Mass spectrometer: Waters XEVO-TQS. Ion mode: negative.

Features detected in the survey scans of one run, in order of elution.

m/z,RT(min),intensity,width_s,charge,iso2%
187.473,1.67,1.6e6,33,-,-
335.323,1.67,1.4e6,16,-,-
115.110,1.70,2.4e6,18,-,-
223.333,1.70,1.9e6,14,-,-
114.790,1.70,1.6e6,49,-,-
218.914,1.70,1.1e6,14,-,-
159.937,1.73,3.4e6,55,-,-
296.970,1.73,2.3e6,18,-,-
283.651,1.73,1.4e6,12,-,-
297.034,1.73,1.3e6,10,-,-
325.079,1.77,3.8e6,39,-,-
161.666,1.77,2.9e6,53,-,-
236.523,1.77,2.6e6,33,-,-
159.425,1.77,2.6e6,57,-,-
324.951,1.77,2.5e6,49,-,-
173.321,1.77,2.2e6,18,-,-
283.459,1.77,1.8e6,18,-,-
116.903,1.77,1.5e6,29,-,-
310.608,1.77,1.4e6,24,-,-
313.874,1.77,1.4e6,10,-,-
216.993,1.77,1.3e6,16,-,-
233.386,1.77,1.1e6,16,-,-
203.994,1.80,4.3e6,69,-,-
161.730,1.80,2.5e6,31,-,-
223.973,1.80,2.4e6,35,-,-
161.794,1.80,2.3e6,73,-,-
186.768,1.80,2.3e6,18,-,-
95.321,1.80,2.1e6,59,-,-
330.649,1.80,1.9e6,41,-,-
334.491,1.80,1.8e6,29,-,-
223.589,1.80,1.8e6,33,-,-
233.322,1.80,1.7e6,18,-,-
205.787,1.84,5.7e6,65,-,-
134.514,1.84,3.2e6,57,-,-
186.704,1.84,2.8e6,6,-,-
334.683,1.84,2.2e6,41,-,-
235.243,1.84,2.0e6,22,-,-
255.093,1.84,2.0e6,71,-,-
114.662,1.84,1.9e6,29,-,-
259.575,1.84,1.8e6,10,-,-
